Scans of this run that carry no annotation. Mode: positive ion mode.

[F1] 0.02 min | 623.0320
 Peak m/z    Height
===================
 289.9286         4
 331.9438         9
 351.9522         6
 393.9624        18
 413.9700         8
 415.9670        10
 455.9828        14
 457.9792         4
 475.9893        18
 477.9854        26
 540.0043        75
 541.0051         9
 558.0142        26
 623.0320       100

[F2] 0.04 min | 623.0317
 Peak m/z    Height
===================
 331.9432         7
 351.9518         5
 393.9632        12
 395.9633         4
 413.9711        10
 415.9651         9
 455.9840        10
 457.9820         4
 475.9895        15
 477.9834        27
 540.0040        73
 541.0034         7
 558.0148        27
 623.0316       100

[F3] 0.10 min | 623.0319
 Peak m/z    Height
===================
 289.9306         5
 331.9442        10
 351.9493         5
 393.9645        17
 413.9678        12
 415.9662         9
 455.9827        14
 457.9743         5
 475.9909        19
 477.9845        28
 540.0035        75
 541.0074        10
 558.0140        25
 623.0320       100

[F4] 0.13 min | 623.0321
 Peak m/z    Height
===================
 289.9292         6
 331.9455         7
 351.9495         7
 353.9487         5
 393.9643        15
 413.9706        11
 415.9666        11
 455.9831        14
 475.9881        17
 477.9866        29
 540.0043        75
 541.0084         9
 558.0137        23
 623.0325       100

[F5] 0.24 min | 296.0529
 Peak m/z    Height
===================
  86.0652        27
 104.0776       100
 105.0828         3
 161.9731         5
 236.9754        20
 296.0534         7

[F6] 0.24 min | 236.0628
 Peak m/z    Height
===================
 104.0779        31
 117.0459         4
 118.0587       100
 118.0951        31
 123.0620         4
 146.0378         4
 148.0739         3
 148.9873        21
 162.0188        32
 162.0889         6
 164.0182         5
 175.1046         4
 177.0444        13
 234.1320         5

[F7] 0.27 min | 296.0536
 Peak m/z    Height
===================
  86.0653        25
 104.0778       100
 105.0827         4
 117.9767         4
 118.0597         8
 161.0478         5
 161.9726        14
 181.1241         3
 230.1222         9
 236.9753        18
 296.0508        10

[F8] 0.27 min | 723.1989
 Peak m/z    Height
===================
 212.8336         6
 248.8807        16
 296.0540         6
 381.0712       100
 382.0748        14
 383.0723         9

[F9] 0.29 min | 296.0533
 Peak m/z    Height
===================
  86.0654        24
 104.0782       100
 105.0815         6
 116.0425         4
 117.9791         6
 118.0598         6
 120.0559         4
 161.9731        20
 230.1220        12
 236.9754        27
 258.1157         4
 260.0977         3
 276.1318         3
 296.0525         9

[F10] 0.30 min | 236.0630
 Peak m/z    Height
===================
 104.0789        67
 114.0288         7
 118.0588        36
 118.0959        46
 130.0249         6
 133.0628         7
 148.9867        29
 158.0600         7
 162.0195       100
 175.1012         6
 176.0709         8
 177.0453        38
 234.1316        18
 236.0652        13

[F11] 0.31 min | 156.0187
 Peak m/z    Height
===================
  68.0160         6
  70.0296         7
  81.0118         8
  82.0213        14
  83.0276        32
  93.0141        19
  95.0297       100
  96.0377         5
 110.0426        50
 111.0269         7
 111.0467         6
 137.0439         7
 154.1090         5
 156.0167         7

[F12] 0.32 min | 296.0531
 Peak m/z    Height
===================
  86.0649        27
 104.0781       100
 116.0427        26
 118.0590        15
 120.0534        37
 143.0340        13
 161.0454        13
 212.1098        29
 230.1216        84
 231.1233        12
 236.9751        17
 242.0886        11
 258.1167        31
 276.1302        28

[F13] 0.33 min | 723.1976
 Peak m/z    Height
===================
 381.0710       100
 382.0739        16
 383.0712        10

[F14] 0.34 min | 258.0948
 Peak m/z    Height
===================
  86.0650        23
  98.9547        16
 104.0780        71
 105.0816         3
 124.0125        65
 124.9731       100
 125.0162         4
 166.0401        12
 184.0527        59
 258.0960         5

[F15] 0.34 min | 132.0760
 Peak m/z    Height
===================
  69.0350        16
  70.0324        25
  77.0065         8
  84.0119        18
  84.0490         6
  86.0649       100
  87.0674        12
  98.0405         4
 106.0375        11
 132.0762        20

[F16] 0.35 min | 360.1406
 Peak m/z    Height
===================
  68.9994         7
  81.0008         5
  84.9969       100
  91.0073         6
  96.9984        40
  99.0146        10
 108.9995        23
 115.0114         9
 120.0537         8
 127.0123        71
 145.0249        86
 146.0303         5
 163.0372        24
 174.0696         9

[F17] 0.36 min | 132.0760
 Peak m/z    Height
===================
  69.0354        12
  70.0327        11
  84.0140         8
  84.0499         5
  86.0651       100
  87.0695        11
 102.0258         3
 103.0265         4
 106.0370        14
 132.0756         5

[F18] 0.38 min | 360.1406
 Peak m/z    Height
===================
  84.9969       100
  96.9983        34
  99.0139         9
 109.0009        14
 120.0537        39
 127.0124        61
 145.0250        84
 146.0308         8
 160.0531        10
 163.0370        24
 165.0319        10
 166.0650        13
 174.0697        29
 247.0932         9

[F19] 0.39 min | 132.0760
 Peak m/z    Height
===================
  69.0356        11
  70.0325         4
  77.0056         4
  84.0128         4
  86.0645       100
  87.0699         4
  95.0185         3
 103.0248         6
 106.0351         3
 124.0503         4

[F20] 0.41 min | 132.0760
 Peak m/z    Height
===================
  69.0355        14
  86.0649       100
  87.0687         6
 103.0252         4
 105.0174         5

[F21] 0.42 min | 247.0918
 Peak m/z    Height
===================
  86.0651         4
 134.0343         4
 146.0358        11
 146.0719         4
 159.0450        43
 160.0505        10
 162.0323         5
 172.0540        12
 173.0617        19
 174.0696       100
 175.0730        10
 184.0550        21
 185.0614         7
 199.0673         9

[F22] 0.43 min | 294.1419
 Peak m/z    Height
===================
  86.0649        15
  88.0078         7
  98.0672         7
 120.0536        30
 128.0805        13
 132.0757        10
 143.0326         8
 161.0453        20
 166.0633         8
 212.1097        33
 230.1218       100
 231.1246        10
 258.1184        42
 276.1300        25

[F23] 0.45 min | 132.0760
 Peak m/z    Height
===================
  69.0357         4
  72.9948         4
  77.0060        14
  86.0647       100
  87.0683         7
  90.0152         4
  95.0199         5
 102.0186         5
 103.0244        37
 104.0266         4
 105.0159         8
 106.0346         7
 130.0383         7

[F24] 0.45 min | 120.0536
 Peak m/z    Height
===================
  65.0021         3
  77.0055        44
  91.0236        41
  92.0277         6
  93.0256         4
  93.0414         4
  95.0184        19
 102.0179         8
 103.0252       100
 104.0291        15
 105.0162        41
 106.0194         4
 118.0380         7
 120.0537        11

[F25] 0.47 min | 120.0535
 Peak m/z    Height
===================
  65.0060         3
  77.0058        57
  78.0077         5
  91.0236        38
  92.0269         7
  93.0398         4
  95.0189        30
  96.0234         3
 102.0176         8
 103.0251       100
 104.0277        12
 105.0157        30
 118.0374         9
 120.0534        17

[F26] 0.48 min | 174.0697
 Peak m/z    Height
===================
 128.0359         4
 129.0432         3
 130.0392        16
 131.0228         4
 131.0469         9
 133.0269         7
 146.0356         6
 158.0367         6
 159.0449       100
 160.0482        10
 172.0538         8
 174.0700        16

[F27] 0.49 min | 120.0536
 Peak m/z    Height
===================
  77.0057        45
  78.0104         6
  91.0236        35
  92.0274         7
  95.0182        13
 102.0161         4
 103.0249       100
 104.0290        13
 105.0159        35
 118.0378         9
 120.0530        14

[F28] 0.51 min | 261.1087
 Peak m/z    Height
===================
 146.0354        17
 160.0521        23
 172.0537        15
 173.0622        48
 174.0672        12
 183.0472        49
 184.0545        40
 185.0596        11
 186.0704        15
 187.0789        15
 188.0866        64
 198.0718       100
 199.0771        21
 244.0805        12

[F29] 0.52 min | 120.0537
 Peak m/z    Height
===================
  65.0032         4
  77.0058        50
  78.0090         8
  91.0236        45
  92.0268         4
  93.0390         5
  95.0189        19
 102.0154         9
 103.0249       100
 104.0281        10
 105.0156        28
 118.0381        12
 120.0534        18

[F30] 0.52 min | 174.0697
 Peak m/z    Height
===================
 128.0356         6
 130.0395        15
 131.0236         5
 131.0470         8
 133.0268         5
 146.0358         6
 158.0375         8
 159.0449       100
 160.0479         9
 172.0542         8
 174.0698        16

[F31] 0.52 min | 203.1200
 Peak m/z    Height
===================
 102.0253        16
 115.0268        22
 117.0305        15
 118.0376       100
 130.0386        17
 132.0547        33
 134.0338        11
 142.0406        24
 143.0483        48
 144.0556        30
 146.0360        75
 159.0683        12
 170.0378        15
 186.0921        33

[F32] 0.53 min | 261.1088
 Peak m/z    Height
===================
 146.0355        17
 160.0525        20
 172.0544        16
 173.0622        49
 174.0670        10
 183.0470        46
 184.0547        36
 185.0608        10
 186.0707        14
 187.0783        14
 188.0867        58
 198.0717       100
 199.0764        20
 244.0804        11

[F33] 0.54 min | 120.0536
 Peak m/z    Height
===================
  65.0035         3
  77.0061        47
  78.0092         7
  91.0237        36
  92.0259         5
  93.0379         4
  95.0192        21
 102.0176         7
 103.0250       100
 104.0274        12
 105.0158        21
 118.0381        11
 120.0532        15

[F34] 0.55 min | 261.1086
 Peak m/z    Height
===================
 120.0533        10
 146.0360        18
 160.0522        28
 172.0540        18
 173.0619        54
 174.0677        10
 183.0470        51
 184.0546        46
 186.0710        15
 187.0786        17
 188.0864        65
 198.0719       100
 199.0766        20
 244.0807        12

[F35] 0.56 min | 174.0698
 Peak m/z    Height
===================
 128.0352         4
 130.0393        12
 131.0230         5
 131.0458         7
 133.0268         7
 146.0349         7
 146.0718         4
 158.0371         7
 159.0450       100
 160.0483         9
 172.0531        11
 174.0699        14

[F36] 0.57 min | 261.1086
 Peak m/z    Height
===================
 146.0359        15
 159.0447        11
 160.0525        23
 172.0539        19
 173.0619        53
 183.0471        54
 184.0545        44
 185.0608        12
 186.0702        14
 187.0779        17
 188.0867        61
 198.0718       100
 199.0770        20
 244.0803        11

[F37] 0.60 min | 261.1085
 Peak m/z    Height
===================
 146.0357        16
 159.0450        10
 160.0526        22
 172.0538        16
 173.0618        52
 174.0669        10
 183.0472        52
 184.0544        41
 185.0603        10
 186.0708        14
 187.0784        16
 188.0865        56
 198.0719       100
 199.0762        18

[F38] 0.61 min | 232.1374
 Peak m/z    Height
===================
  84.0494         5
  84.9966       100
  86.0652        11
 114.0260         6
 144.0768        13
 157.0510         7
 160.0545         7
 170.0408         5
 171.0702        10
 173.0582        12
 184.0553        39
 185.0537        24
 186.0689        10
 232.1370        10

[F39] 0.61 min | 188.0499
 Peak m/z    Height
===================
  91.0227        19
 115.0266        35
 116.0312        11
 117.0302        15
 118.0375       100
 142.0405        23
 143.0485        72
 144.0548        26
 146.0354        52
 159.0452        14
 160.0528        13
 170.0383        15
 172.0537        38
 173.0621        45

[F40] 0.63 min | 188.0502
 Peak m/z    Height
===================
  91.0229        26
 115.0267        36
 117.0311        19
 118.0374       100
 119.0416         9
 142.0406        24
 143.0486        74
 144.0547        29
 146.0353        53
 159.0453        11
 160.0531         8
 170.0384        12
 172.0535        26
 173.0617        32

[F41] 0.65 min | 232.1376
 Peak m/z    Height
===================
  72.0475         4
  84.0494         4
  84.9970       100
  86.0657         5
 144.0773        10
 157.0530         4
 160.0529         5
 171.0710         3
 173.0572         6
 184.0534        10
 185.0515        13
 186.0539         4
 232.1371         8

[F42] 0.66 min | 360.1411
 Peak m/z    Height
===================
  84.9968       100
  96.9982        26
  99.0149        13
 109.0001        23
 110.0425        12
 115.0108        13
 127.0130        70
 140.0440        12
 145.0251        99
 146.0322        13
 163.0370        32
 188.0506        19
 287.1230        10
 358.1918        11

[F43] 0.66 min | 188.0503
 Peak m/z    Height
===================
  86.0657         6
  91.0234        23
 115.0262        36
 116.0327         7
 117.0306        18
 118.0378       100
 119.0412         8
 142.0410        26
 143.0479        72
 144.0560        26
 146.0352        38
 170.0376        16
 172.0549        10
 173.0613        10

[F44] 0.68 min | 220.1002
 Peak m/z    Height
===================
  69.9952        36
  90.0240        46
  95.0191        40
  97.9933        55
 103.0250        37
 120.0536        43
 124.0489       100
 131.0238        28
 132.0557        24
 142.0616        33
 172.0539        36
 184.0754        23
 186.0688        30
 202.0865        39

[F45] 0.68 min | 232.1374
 Peak m/z    Height
===================
  84.0493         3
  84.9968       100
  86.0015         4
  86.0648         6
 144.0768        11
 160.0529         4
 173.0574         7
 184.0542         3
 185.0512        15
 186.0535         4
 232.1374         8

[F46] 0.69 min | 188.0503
 Peak m/z    Height
===================
  91.0232        19
 115.0265        33
 116.0284         6
 117.0308        18
 118.0376       100
 119.0405         5
 142.0404        21
 143.0482        57
 144.0550        30
 146.0356        31
 170.0381        11
 172.0536         7
 173.0616         6
 173.0860         7

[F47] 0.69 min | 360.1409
 Peak m/z    Height
===================
  84.9969       100
  86.0643        11
  96.9985        40
 108.9993        24
 110.0430        17
 115.0117        13
 127.0123        72
 140.0445         9
 145.0253        82
 146.0330        10
 163.0384        21
 294.1673        10
 340.1772        10
 358.1924        12

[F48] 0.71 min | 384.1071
 Peak m/z    Height
===================
  95.0303         9
 136.0363        11
 162.0545        17
 188.0370        12
 192.0318        13
 206.0481         9
 234.0452        14
 252.0570       100
 253.0594        10
 279.1565         8
 281.1719        10
 338.2331         3
 340.2480         5
 384.1043         3

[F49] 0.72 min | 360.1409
 Peak m/z    Height
===================
  81.0016         9
  84.9970       100
  86.0658        12
  96.9984        38
 108.9990        21
 110.0428        13
 115.0103        13
 127.0125        70
 129.0769         8
 145.0246        73
 146.0330        12
 163.0383        15
 188.0503         9
 358.1859        14

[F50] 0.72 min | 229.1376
 Peak m/z    Height
===================
  70.0314        28
  72.0484         7
  84.9964       100
  86.0648        42
 116.0430        59
 144.0769         9
 173.0586         8
 183.0336        10
 184.0560         8
 185.0500        40
 199.0659         6
 201.0460        23
 202.0423         7
 211.0678        19

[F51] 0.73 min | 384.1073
 Peak m/z    Height
===================
  95.0301         8
 136.0366        12
 162.0548        23
 188.0368        13
 192.0316        15
 206.0484        10
 234.0457        15
 252.0574       100
 253.0600        11
 279.1565         7
 281.1721        10

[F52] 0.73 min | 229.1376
 Peak m/z    Height
===================
  70.0313        34
  72.0470         5
  84.9969       100
  86.0648        33
 114.0269         6
 116.0430        69
 144.0780         8
 157.0546         5
 183.0366         9
 185.0507        30
 201.0464        15
 202.0422         7
 211.0698        15
 227.1193         6

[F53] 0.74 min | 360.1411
 Peak m/z    Height
===================
  84.0492         8
  84.9970       100
  91.0084         8
  96.9988        34
  99.0146         8
 108.9998        21
 110.0429        17
 115.0119         7
 127.0126        78
 145.0246        83
 146.0326        11
 163.0368        24
 312.1815         8
 358.1888        15

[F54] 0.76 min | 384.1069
 Peak m/z    Height
===================
  95.0303        10
 136.0364        12
 162.0547        25
 188.0363        14
 192.0314        17
 206.0480        11
 234.0452        17
 252.0573       100
 253.0598        11
 279.1570         8
 281.1717        10
 340.2477         3
 384.1050         4

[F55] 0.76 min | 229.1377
 Peak m/z    Height
===================
  70.0313        42
  84.9967       100
  86.0649        39
 116.0430        73
 117.0466         5
 144.0764         6
 173.0610         9
 183.0346        10
 184.0340         6
 184.0548         9
 185.0505        41
 201.0466        19
 202.0415         7
 211.0691        15

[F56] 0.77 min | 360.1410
 Peak m/z    Height
===================
  84.9969       100
  96.9983        45
 108.9995        23
 110.0432        18
 115.0109         9
 127.0132        57
 129.0750        11
 145.0253        84
 156.0524         8
 163.0373        35
 174.0702        10
 188.0509         8
 312.1810         8
 358.1881        17

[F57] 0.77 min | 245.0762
 Peak m/z    Height
===================
  84.9967         6
 131.0228         3
 158.0361         5
 159.0447         6
 162.0330         4
 171.0699         7
 174.0697        11
 183.0468         3
 184.0527         5
 199.0672       100
 200.0705        12
 245.0761        13

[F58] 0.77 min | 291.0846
 Peak m/z    Height
===================
 134.0347         6
 145.0404         7
 146.0356        12
 160.0531        32
 171.0459         6
 172.0536        68
 173.0575        11
 175.0659        13
 184.0553        16
 185.0617         6
 186.0709        28
 200.0511       100
 201.0534        12
 218.0635        67

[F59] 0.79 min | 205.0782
 Peak m/z    Height
===================
  91.0235         8
 115.0266        17
 117.0312        11
 118.0378       100
 130.0389        15
 132.0547        28
 142.0404        20
 143.0480        39
 144.0558        41
 146.0356        94
 147.0386         7
 159.0683        16
 170.0380        16
 188.0501        13

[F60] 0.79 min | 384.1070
 Peak m/z    Height
===================
  95.0302        16
 136.0365        15
 162.0550        23
 188.0373        13
 192.0317        15
 206.0490        11
 234.0455        16
 252.0571       100
 253.0607        10
 279.1560        17
 281.1722        19
 282.1750         3
 338.2322         5
 340.2496         8

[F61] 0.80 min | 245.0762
 Peak m/z    Height
===================
  84.9971         6
 131.0231         3
 158.0360         3
 159.0450         6
 162.0318         4
 171.0704         8
 174.0692         8
 184.0524         4
 199.0671       100
 200.0702        12
 245.0751        11

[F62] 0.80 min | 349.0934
 Peak m/z    Height
===================
 146.0372        13
 184.0549        48
 186.0708        43
 188.0504        23
 202.0663       100
 203.0696        13
 204.0458        11
 212.0523        55
 216.0467        18
 230.0642        85
 233.0761        26
 240.0488        12
 258.0625        20
 276.0725        56

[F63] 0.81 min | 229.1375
 Peak m/z    Height
===================
  70.0313        57
  72.0467         6
  84.9969        55
  86.0650        70
 116.0431       100
 157.0530        15
 183.0348        14
 184.0334         7
 184.0529         7
 185.0504        51
 201.0468        22
 202.0427        14
 211.0688        18
 212.0970         7

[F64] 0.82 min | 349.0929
 Peak m/z    Height
===================
 146.0355        22
 147.0441        12
 184.0559        43
 186.0712        38
 188.0496        24
 202.0673       100
 210.0360        13
 212.0514        57
 216.0471        16
 230.0639        94
 233.0756        27
 240.0496        15
 258.0606        22
 276.0727        60

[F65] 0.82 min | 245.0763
 Peak m/z    Height
===================
  84.9968         8
 158.0370         4
 159.0441         5
 162.0323         4
 171.0700         7
 174.0696         8
 184.0538         4
 199.0672       100
 200.0709        12
 245.0766        10

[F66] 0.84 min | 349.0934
 Peak m/z    Height
===================
 146.0360        14
 184.0548        34
 186.0703        39
 188.0510        18
 202.0669       100
 203.0701        14
 204.0469        13
 212.0525        58
 216.0476        25
 230.0642        88
 233.0772        25
 240.0491        12
 258.0609        23
 276.0732        60

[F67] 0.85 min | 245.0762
 Peak m/z    Height
===================
  84.9969         7
 158.0371         5
 159.0450         5
 171.0703         6
 174.0697         6
 183.0464         4
 184.0541         5
 199.0673       100
 200.0707        12
 245.0750        11

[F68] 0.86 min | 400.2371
 Peak m/z    Height
===================
  95.0300        46
  96.0321         4
 113.0430         5
 188.0513         4
 241.1380         4
 279.1565        36
 280.1614         7
 294.1700         6
 295.1703        10
 297.1680       100
 298.1711        16
 338.2334        15
 356.2449        40
 357.2495         7

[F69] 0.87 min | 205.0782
 Peak m/z    Height
===================
  91.0240         8
 115.0263        19
 117.0312        11
 118.0378        98
 119.0415         8
 130.0390        17
 132.0550        27
 142.0404        21
 143.0481        42
 144.0562        43
 146.0357       100
 159.0688        14
 170.0379        20
 188.0499        14

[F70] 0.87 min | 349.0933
 Peak m/z    Height
===================
 146.0355        13
 147.0428        12
 184.0556        36
 186.0703        41
 188.0509        18
 202.0673       100
 203.0722        14
 212.0519        66
 216.0477        20
 230.0638        95
 231.0660        14
 233.0756        31
 258.0605        25
 276.0730        54

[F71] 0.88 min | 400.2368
 Peak m/z    Height
===================
  95.0302        46
  96.0345         5
 113.0438         5
 116.0421         4
 188.0513         5
 279.1567        32
 280.1590         6
 294.1679         8
 295.1700         7
 297.1689       100
 298.1711        21
 338.2331        11
 356.2444        34
 357.2480         8

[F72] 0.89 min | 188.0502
 Peak m/z    Height
===================
  91.0232        21
 115.0266        37
 116.0320         8
 117.0303        20
 118.0378       100
 119.0415         8
 142.0400        25
 143.0483        75
 144.0555        29
 145.0573         3
 146.0357        31
 147.0381         5
 155.0365         5
 170.0379        14

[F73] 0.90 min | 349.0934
 Peak m/z    Height
===================
 146.0350        19
 184.0551        42
 186.0708        40
 188.0503        14
 202.0674       100
 203.0703        13
 212.0523        54
 216.0470        25
 230.0640        99
 231.0677        12
 233.0748        26
 240.0486        13
 258.0604        23
 276.0723        65

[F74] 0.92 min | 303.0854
 Peak m/z    Height
===================
 160.0526         3
 162.0323        10
 188.0498         4
 196.0557         4
 197.0512        20
 204.0477         5
 211.0682        23
 212.0719         3
 239.0653       100
 240.0681        13
 257.0770        17
 267.0608        11
 285.0726        17
 303.0848        27

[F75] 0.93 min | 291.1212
 Peak m/z    Height
===================
 146.0356        19
 160.0525       100
 161.0551        12
 162.0322         8
 171.0452        12
 172.0536        22
 173.0606        11
 184.0554        56
 185.0600        16
 186.0705        64
 187.0729        10
 188.0498         9
 198.0721        10
 216.1199        15

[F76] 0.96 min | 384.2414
 Peak m/z    Height
===================
  95.0301        64
 113.0430         8
 146.0356        11
 150.0311         9
 186.0714        18
 188.0504        18
 259.0928         5
 279.1567        49
 280.1599         8
 281.1723       100
 282.1764        16
 338.2333        15
 340.2498        40
 341.2515         6

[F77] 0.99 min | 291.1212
 Peak m/z    Height
===================
 146.0358        20
 160.0530       100
 161.0567        12
 171.0448        14
 172.0533        32
 173.0619        11
 174.0681        11
 184.0549        57
 185.0611        17
 186.0711        70
 187.0740         9
 198.0711        10
 216.1204        15
 229.0560         9

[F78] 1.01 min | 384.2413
 Peak m/z    Height
===================
  95.0302        50
  96.0324         5
 113.0436         6
 146.0345         5
 150.0306         4
 186.0710        20
 188.0506        11
 279.1556        31
 280.1596         4
 281.1720       100
 282.1754        15
 338.2333        11
 340.2492        40
 341.2534         8

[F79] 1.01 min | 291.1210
 Peak m/z    Height
===================
 146.0357        17
 160.0525       100
 161.0564         9
 171.0455        16
 172.0537        26
 173.0611        10
 174.0685        10
 184.0548        47
 185.0611        13
 186.0707        69
 188.0508         9
 200.0875         8
 216.1206        16
 274.1288         9

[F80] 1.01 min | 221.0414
 Peak m/z    Height
===================
 103.0246        34
 107.0309        21
 108.0396        62
 120.0539         9
 131.0231        40
 140.0810         5
 159.0542        10
 160.0602         4
 169.0407         7
 170.0497         7
 185.0615        70
 186.0690       100
 187.0718         7
 221.0421        20

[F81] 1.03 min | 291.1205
 Peak m/z    Height
===================
 145.0403         8
 146.0361        16
 160.0529       100
 161.0559        15
 171.0448        13
 172.0541        23
 173.0607        12
 174.0694        11
 184.0552        50
 185.0616        14
 186.0710        71
 187.0738        11
 188.0506        10
 216.1195        11

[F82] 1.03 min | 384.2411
 Peak m/z    Height
===================
  95.0300        55
  96.0321         5
 113.0423         9
 146.0355         4
 186.0708        13
 188.0507         8
 279.1569        33
 280.1604         6
 281.1720       100
 282.1746        13
 297.1701         3
 338.2321        11
 340.2484        41
 341.2533         7

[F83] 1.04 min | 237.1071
 Peak m/z    Height
===================
  95.0309         6
 103.0238         6
 105.0061        20
 105.0399        16
 120.0534       100
 121.0561         8
 130.0377        14
 132.0553        33
 137.0795         6
 146.0365        12
 166.0651        13
 187.0669         7
 192.0804        11
 235.1296        11

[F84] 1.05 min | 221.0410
 Peak m/z    Height
===================
  80.0173         6
  81.0245         7
 103.0248        24
 107.0315        31
 108.0398        80
 109.0411         6
 123.0645         8
 131.0231        45
 132.0247        10
 170.0499        10
 185.0614        90
 186.0688       100
 187.0723        12
 221.0403        31

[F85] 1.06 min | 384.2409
 Peak m/z    Height
===================
  95.0298        57
  96.0330         5
 113.0432        10
 186.0708         9
 188.0506         9
 279.1563        34
 280.1620         4
 281.1718       100
 282.1754        17
 297.1695         4
 338.2323        13
 340.2472        41
 341.2498         6

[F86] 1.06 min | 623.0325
 Peak m/z    Height
===================
 289.9311         4
 331.9449         7
 351.9494         6
 393.9626        15
 413.9674        10
 415.9659        14
 455.9802        16
 457.9757         5
 475.9883        15
 477.9841        28
 540.0034        77
 541.0067         9
 558.0128        24
 623.0314       100

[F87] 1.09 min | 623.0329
 Peak m/z    Height
===================
 289.9305         4
 331.9419         7
 351.9521         5
 393.9631        15
 413.9703        10
 415.9667        10
 455.9811        13
 475.9902        15
 477.9862        30
 478.9868         4
 540.0032        77
 541.0085         8
 558.0146        25
 623.0319       100

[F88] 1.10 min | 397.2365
 Peak m/z    Height
===================
  95.0301        78
  96.0312         7
 113.0413         7
 120.0552         5
 154.1036         5
 182.0964         6
 279.1579        22
 294.1690       100
 295.1713        19
 297.1680        37
 310.1635         7
 353.2452        49
 354.2438        10
 356.2439        24

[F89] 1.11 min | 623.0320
 Peak m/z    Height
===================
 289.9312         5
 331.9424         5
 351.9490         5
 393.9633        14
 413.9716        10
 415.9672        10
 455.9820        14
 457.9824         5
 475.9885        13
 477.9821        27
 540.0035        76
 541.0067         9
 558.0148        26
 623.0319       100

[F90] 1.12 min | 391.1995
 Peak m/z    Height
===================
 116.0425         9
 150.0681         9
 164.0837        13
 212.1118        23
 216.1028        10
 229.1369         8
 230.1217       100
 231.1250        14
 248.1333         6
 307.1516        41
 308.1516         6
 309.1700        15
 355.1770        31
 373.1871         6

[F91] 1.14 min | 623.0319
 Peak m/z    Height
===================
 289.9292         6
 331.9422        12
 351.9503         7
 393.9653        18
 413.9699        11
 415.9669        13
 455.9847        18
 457.9819         6
 475.9890        19
 477.9855        34
 540.0030        94
 541.0068         7
 558.0143        30
 623.0312       100

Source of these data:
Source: Asterophora lycoperdoides
Instrument: impact HD
This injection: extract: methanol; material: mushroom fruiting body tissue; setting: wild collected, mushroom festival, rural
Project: Mount Pisgah Mushrooms 2019 Samples
